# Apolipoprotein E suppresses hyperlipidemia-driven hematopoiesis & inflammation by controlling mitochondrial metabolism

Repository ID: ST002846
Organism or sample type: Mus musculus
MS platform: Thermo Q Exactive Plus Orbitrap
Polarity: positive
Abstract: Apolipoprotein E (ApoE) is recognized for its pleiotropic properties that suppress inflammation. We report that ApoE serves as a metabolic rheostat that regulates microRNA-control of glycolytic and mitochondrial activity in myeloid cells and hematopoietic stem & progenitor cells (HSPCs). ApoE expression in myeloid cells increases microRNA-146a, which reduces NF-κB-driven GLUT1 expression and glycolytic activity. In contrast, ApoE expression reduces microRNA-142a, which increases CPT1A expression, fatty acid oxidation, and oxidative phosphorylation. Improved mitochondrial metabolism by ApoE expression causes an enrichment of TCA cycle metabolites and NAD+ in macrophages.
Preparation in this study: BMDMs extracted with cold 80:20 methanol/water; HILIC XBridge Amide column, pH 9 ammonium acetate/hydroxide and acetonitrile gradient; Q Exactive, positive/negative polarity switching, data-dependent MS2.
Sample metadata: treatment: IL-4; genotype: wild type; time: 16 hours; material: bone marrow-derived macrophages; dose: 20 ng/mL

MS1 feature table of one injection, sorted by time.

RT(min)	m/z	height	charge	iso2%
12.98	104.989	7.0e4	-	-
13.01	238.038	1.4e5	-	-
13.01	397.026	1.0e5	-	-
13.04	375.044	2.8e5	-	-
13.04	114.063	1.4e5	-	-
13.04	319.043	9.5e4	-	-
13.04	243.949	8.7e4	-	-
13.07	142.020	4.6e5	-	-
13.07	142.031	3.5e5	-	-
13.07	142.018	1.7e5	-	-
13.07	297.061	1.6e5	-	-
13.07	516.063	9.3e4	-	-
13.07	142.016	9.1e4	-	-
13.07	749.279	8.7e4	-	-
13.07	287.025	8.1e4	-	-
13.10	201.964	1.2e6	-	-
13.10	353.062	6.4e5	1	-
13.10	207.972	4.3e5	-	-
13.10	348.991	3.1e5	-	-
13.10	142.034	2.4e5	-	-
13.10	364.065	2.4e5	-	-
13.10	161.993	2.3e5	-	-
13.10	223.946	2.1e5	-	-
13.10	227.017	2.0e5	-	-
13.10	587.066	1.5e5	-	-
13.10	142.091	1.4e5	-	-
13.10	364.965	1.3e5	-	-
13.10	494.081	1.2e5	-	-
13.10	283.967	1.2e5	-	-
13.10	490.011	1.2e5	-	-
13.10	262.026	1.1e5	-	-
13.10	267.993	1.1e5	-	-
13.10	604.104	1.0e5	-	-
13.10	124.938	9.9e4	-	-
13.10	771.261	9.9e4	-	-
13.10	164.001	8.9e4	-	-
13.10	393.209	7.8e4	-	-
13.10	245.999	7.6e4	-	-
13.10	446.135	7.5e4	-	-
13.10	241.986	7.4e4	-	-
13.10	305.949	7.2e4	-	-
13.10	362.018	7.0e4	-	-
13.10	142.004	6.7e4	-	-
13.12	179.982	1.6e6	1	6
13.12	424.064	1.2e6	1	-
13.12	327.009	8.8e5	-	-
13.12	446.046	6.5e5	1	-
13.12	143.024	2.9e5	-	-
13.12	321.001	2.9e5	-	-
13.12	468.028	2.6e5	-	-
13.12	281.021	2.5e5	-	-
13.12	342.983	2.3e5	-	-
13.12	565.083	2.2e5	-	-
13.12	153.063	1.6e5	-	-
13.12	220.004	1.4e5	-	-
13.12	217.938	1.0e5	-	-
13.12	303.003	9.2e4	-	-
13.12	631.148	8.5e4	-	-
13.12	261.977	8.3e4	-	-
13.12	356.076	7.5e4	-	-
13.15	142.032	6.0e5	-	-
13.15	265.043	2.9e5	-	-
13.15	306.075	2.5e5	-	-
13.15	375.098	2.4e5	-	-
13.15	397.102	2.3e5	-	-
13.15	142.036	1.3e5	-	-
13.15	305.157	1.3e5	-	-
13.15	609.048	1.1e5	-	-
13.15	164.016	7.5e4	-	-
13.15	328.057	6.4e4	-	-
13.18	569.055	6.3e5	1	-
13.18	590.089	3.8e5	1	-
13.18	310.009	2.0e5	-	-
13.18	141.963	1.6e5	-	-
13.18	444.031	1.3e5	-	-
13.18	206.038	1.2e5	-	-
13.18	337.172	1.2e5	-	-
13.18	732.055	9.3e4	-	-
13.18	203.962	8.3e4	-	-
13.18	612.070	8.3e4	-	-
13.18	731.107	7.9e4	-	-
13.21	591.038	2.3e5	-	-
13.21	710.073	1.3e5	-	-
13.21	141.241	1.1e5	-	-
13.21	142.818	1.1e5	-	-
13.21	142.009	6.4e4	-	-
13.24	192.050	2.8e5	-	-
13.24	487.974	1.0e5	-	-
13.24	142.040	6.5e4	-	-
13.26	450.018	1.0e6	1	-
13.26	164.074	1.0e5	-	-
13.26	273.037	9.0e4	-	-
13.26	613.019	8.1e4	-	-
13.29	204.154	8.7e5	1	-
13.29	472.000	2.5e5	-	-
13.29	465.992	2.0e5	-	-
13.29	277.103	1.9e5	-	-
13.29	133.133	1.5e5	-	-
13.29	171.186	1.4e5	-	-
13.29	204.147	1.3e5	-	-
13.29	263.052	1.1e5	-	-
13.32	147.169	1.7e5	-	-
13.32	278.063	9.9e4	-	-
13.32	283.019	8.3e4	-	-
13.35	261.037	1.3e5	-	-
13.35	225.132	8.8e4	-	-
13.38	96.922	3.6e5	-	-
13.41	158.165	5.8e5	-	-
13.41	223.075	2.5e5	-	-
13.41	98.919	9.1e4	-	-
13.41	219.134	6.6e4	-	-
13.41	164.930	6.5e4	-	-
13.43	220.009	4.2e5	-	-
13.43	229.141	1.5e5	-	-
13.43	303.047	1.3e5	-	-
13.43	464.235	1.1e5	-	-
13.43	339.046	1.1e5	-	-
13.43	235.983	9.8e4	-	-
13.43	165.014	9.0e4	-	-
13.43	203.140	8.1e4	-	-
13.43	368.041	7.3e4	-	-
13.43	321.058	7.1e4	-	-
13.46	340.081	2.7e5	-	-
13.46	203.142	6.7e4	-	-
13.52	263.087	9.0e5	1	-
13.52	285.069	1.7e5	-	-
13.55	304.079	1.3e6	1	-
13.55	326.061	2.5e5	-	-
13.55	217.105	2.2e5	-	-
13.58	276.155	1.2e6	1	-
13.58	338.076	2.3e5	-	-
13.58	298.137	2.2e5	-	-
13.58	205.118	1.2e5	-	-
13.58	207.998	1.1e5	-	-
13.58	317.132	7.2e4	-	-
13.58	223.008	7.1e4	-	-
13.60	249.072	1.4e6	1	-
13.60	236.998	8.9e5	-	-
13.60	316.051	7.5e5	1	-
13.60	186.016	6.5e5	-	-
13.60	252.972	4.2e5	-	-
13.60	297.007	3.5e5	-	-
13.60	275.025	3.4e5	-	-
13.60	199.144	3.0e5	-	-
13.60	297.056	1.8e5	-	-
13.60	291.130	1.6e5	-	-
13.60	271.054	1.6e5	-	-
13.60	258.980	1.4e5	-	-
13.60	296.153	1.1e5	-	-
13.60	318.988	9.7e4	-	-
13.60	274.954	9.6e4	-	-
13.60	312.981	8.9e4	-	-
13.60	378.017	8.8e4	-	-
13.60	332.029	7.2e4	-	-
13.60	289.981	7.0e4	-	-
13.60	334.963	6.9e4	-	-
13.63	315.067	1.4e5	-	-
13.63	298.097	1.4e5	-	-
13.66	185.059	8.7e4	-	-
13.69	295.150	8.4e5	-	-
13.69	287.064	4.3e5	-	-
13.69	199.999	2.1e5	-	-
13.69	331.007	1.6e5	-	-
13.69	318.048	9.6e4	-	-
13.69	256.030	8.0e4	-	-
13.69	313.034	7.5e4	-	-
13.69	333.002	7.2e4	-	-
13.72	182.915	1.7e5	-	-
13.72	420.064	1.1e5	-	-
13.72	349.183	9.1e4	-	-
13.72	309.046	8.2e4	-	-
13.75	398.082	2.4e5	-	-
13.75	430.161	2.1e5	-	-
13.75	283.019	2.0e5	-	-
13.75	184.169	1.6e5	-	-
13.75	185.241	1.6e5	-	-
13.75	398.069	1.4e5	-	-
13.75	532.187	1.3e5	-	-
13.75	261.037	1.3e5	-	-
13.75	360.127	8.7e4	-	-
13.75	184.056	8.5e4	-	-
13.75	221.993	7.9e4	-	-
13.75	419.315	7.1e4	-	-
13.75	454.161	6.8e4	-	-
13.77	228.037	1.2e6	1	-
13.77	325.092	1.0e6	1	-
13.77	288.058	8.1e5	1	-
13.77	184.083	7.4e5	-	-
13.77	357.122	3.9e5	1	-
13.77	375.098	3.1e5	-	-
13.77	278.063	2.9e5	-	-
13.77	184.086	2.9e5	-	-
13.77	304.032	2.7e5	-	-
13.77	125.000	2.3e5	-	-
13.77	242.126	2.0e5	-	-
13.77	348.067	1.8e5	-	-
13.77	206.063	1.3e5	-	-
13.77	326.085	1.2e5	-	-
13.77	184.091	1.2e5	-	-
13.77	279.988	1.1e5	-	-
13.77	324.184	1.1e5	-	-
13.77	611.101	8.9e4	-	-
13.77	278.955	8.8e4	-	-
13.77	225.015	8.1e4	-	-
13.77	362.009	8.0e4	-	-
13.77	266.011	7.8e4	-	-
13.77	206.041	7.4e4	-	-
13.77	530.141	6.4e4	-	-
13.80	422.036	1.0e6	1	-
13.80	389.121	9.8e5	1	-
13.80	284.032	5.7e5	-	-
13.80	262.051	5.2e5	-	-
13.80	244.011	5.2e5	-	-
13.80	347.074	4.9e5	-	-
13.80	185.071	4.5e5	-	-
13.80	309.165	4.3e5	-	-
13.80	426.991	2.8e5	-	-
13.80	323.181	2.7e5	-	-
13.80	264.014	2.5e5	-	-
13.80	307.090	2.3e5	-	-
13.80	323.068	2.3e5	-	-
13.80	282.041	2.1e5	-	-
13.80	310.040	2.1e5	-	-
13.80	405.009	1.9e5	-	-
13.80	300.006	1.8e5	-	-
13.80	266.064	1.6e5	-	-
13.80	129.139	1.6e5	-	-
13.80	364.044	1.6e5	-	-
13.80	405.095	1.5e5	-	-
13.80	308.579	1.2e5	-	-
13.80	446.135	1.2e5	-	-
13.80	188.008	1.1e5	-	-
13.80	369.056	1.1e5	-	-
13.80	203.047	1.1e5	-	-
13.80	588.075	1.0e5	-	-
13.80	337.172	1.0e5	-	-
13.80	342.062	9.7e4	-	-
13.80	457.161	8.6e4	-	-
13.80	247.082	8.4e4	-	-
13.80	350.111	7.9e4	-	-
13.80	98.984	7.7e4	-	-
13.80	285.996	7.4e4	-	-
13.80	363.048	7.3e4	-	-
13.80	610.055	7.2e4	-	-
13.80	395.109	7.2e4	-	-
13.80	310.114	6.7e4	-	-
13.83	184.082	8.5e5	-	-
13.83	184.080	6.4e5	-	-
13.83	297.588	2.2e5	-	-
13.83	184.058	1.6e5	-	-
13.83	184.043	1.3e5	-	-
13.83	326.014	1.3e5	-	-
13.83	185.244	1.2e5	-	-
13.83	411.103	8.5e4	-	-
13.83	207.052	7.9e4	-	-
13.83	84.057	6.7e4	-	-
13.86	184.062	3.3e5	-	-
13.86	184.166	2.0e5	-	-
13.86	261.131	1.7e5	-	-
13.86	612.126	1.4e5	-	-
13.86	404.038	1.2e5	-	-
13.86	184.089	9.0e4	-	-
13.86	258.929	8.7e4	-	-
13.86	138.938	8.0e4	-	-
13.89	242.955	1.1e5	-	-
13.89	334.137	1.0e5	-	-
13.89	220.973	7.3e4	-	-
13.89	64.018	7.2e4	-	-
13.94	243.074	1.4e5	-	-
13.97	606.084	2.0e5	-	-
14.00	290.146	2.1e5	-	-
14.03	292.009	2.6e5	-	-
14.14	599.186	6.2e5	1	6
14.14	621.167	1.3e5	-	-
14.17	149.128	1.1e6	1	-
14.20	466.112	5.3e5	1	-
14.20	262.140	1.9e5	-	-
14.20	488.094	1.1e5	-	-
14.20	160.901	6.6e4	-	-
14.29	598.068	4.1e5	1	-
14.29	427.095	2.7e5	-	-
14.29	603.024	1.1e5	-	-
14.31	404.025	3.2e5	-	-
14.31	500.023	8.1e4	-	-
14.31	426.007	8.0e4	-	-
14.37	319.161	7.0e4	-	-
14.43	78.956	1.4e5	-	-
14.49	205.155	2.9e5	-	-
14.49	243.074	2.4e5	-	-
14.49	177.061	1.6e5	-	-
14.49	282.179	8.4e4	-	-
14.49	193.035	7.6e4	-	-
14.51	189.135	1.4e6	1	-
14.51	101.071	1.2e6	-	-
14.51	133.093	2.6e5	-	-
14.51	551.968	1.6e5	-	-
14.51	506.278	1.5e5	-	-
14.51	392.246	9.6e4	-	-
14.51	445.233	8.4e4	-	-
14.51	84.057	8.3e4	-	-
14.51	133.155	7.7e4	-	-
14.51	165.113	7.6e4	-	-
14.51	300.217	6.4e4	-	-
14.54	484.276	7.5e5	1	-
14.54	444.031	3.3e5	-	-
14.54	546.999	3.0e5	1	-
14.54	425.044	2.9e5	-	-
14.54	185.059	2.0e5	-	-
14.54	184.062	1.5e5	-	-
14.54	207.078	1.4e5	-	-
14.54	180.978	1.3e5	-	-
14.54	226.073	1.1e5	-	-
14.54	133.090	1.0e5	-	-
14.54	208.025	7.2e4	-	-
14.54	167.055	6.6e4	-	-
14.57	242.642	1.3e6	2	-
14.57	70.065	7.8e5	-	-
14.57	260.191	5.9e5	-	-
14.57	224.088	4.8e5	-	-
14.57	134.094	2.6e5	-	-
14.57	215.088	2.2e5	-	-
14.57	631.019	1.5e5	-	-
14.57	214.647	1.2e5	-	-
14.57	307.062	9.6e4	-	-
14.57	678.041	7.1e4	-	-
14.60	132.077	4.2e5	-	-
14.60	133.092	2.7e5	-	-
14.60	260.209	1.0e5	-	-
14.62	570.998	1.7e6	1	14
14.62	206.077	1.5e6	1	14
14.62	640.092	6.1e5	1	-
14.62	558.159	5.5e5	1	-
14.62	184.045	5.0e5	-	-
14.62	589.992	4.1e5	1	17
14.62	197.101	3.7e5	-	-
14.62	529.968	3.3e5	1	42
14.62	551.952	2.9e5	1	20
14.62	261.194	2.4e5	-	-
14.62	301.187	2.2e5	-	-
14.62	272.091	1.8e5	-	-
14.62	662.061	1.5e5	-	-
14.62	615.180	1.3e5	-	-
14.62	508.034	1.2e5	-	-
14.62	201.072	1.1e5	-	-
14.62	649.022	1.1e5	-	-
14.62	213.075	1.1e5	-	-
14.62	323.040	9.2e4	-	-
14.62	507.963	8.6e4	-	-
14.62	646.996	8.0e4	-	-
14.62	226.086	7.8e4	-	-
14.62	201.026	7.3e4	-	-
14.62	142.035	7.1e4	-	-
14.62	186.043	7.0e4	-	-
14.62	370.208	6.7e4	-	-
14.65	140.002	7.1e5	-	-
14.65	545.959	6.4e5	1	13
14.65	166.052	5.8e5	-	-
14.65	194.118	5.0e5	-	-
14.65	176.116	4.8e5	-	-
14.65	179.128	4.3e5	-	-
14.65	206.027	4.0e5	-	-
14.65	170.129	3.9e5	-	-
14.65	395.195	3.7e5	-	-
14.65	422.195	2.9e5	-	-
14.65	589.008	2.8e5	-	-
14.65	586.976	2.7e5	-	-
14.65	278.105	2.5e5	-	-
14.65	260.186	2.4e5	-	-
14.65	124.024	2.3e5	-	-
14.65	190.107	1.9e5	-	-
14.65	567.928	1.7e5	-	-
14.65	223.058	1.7e5	-	-
14.65	567.939	1.5e5	-	-
14.65	196.004	1.4e5	-	-
14.65	682.113	1.2e5	-	-
14.65	227.070	1.2e5	-	-
14.65	309.129	1.2e5	-	-
14.65	180.105	1.0e5	-	-
14.65	162.112	1.0e5	-	-
14.65	158.012	9.6e4	-	-
14.65	202.056	9.1e4	-	-
14.65	262.050	8.2e4	-	-
14.65	134.103	7.2e4	-	-
14.65	152.071	7.0e4	-	-
14.65	116.075	6.8e4	-	-
14.68	175.113	3.3e5	-	-
14.68	199.999	2.0e5	-	-
14.71	744.081	9.6e5	1	-
14.71	175.116	6.1e5	-	-
14.71	158.092	1.2e5	-	-
14.71	199.001	1.2e5	-	-
14.71	766.062	1.0e5	-	-
14.71	187.058	9.5e4	-	-
14.71	200.074	8.8e4	-	-
14.71	189.153	8.3e4	-	-
14.71	274.274	6.6e4	-	-
14.71	262.147	6.5e4	-	-
14.71	192.159	6.4e4	-	-
14.74	189.151	9.5e4	-	-
14.74	190.157	7.5e4	-	-
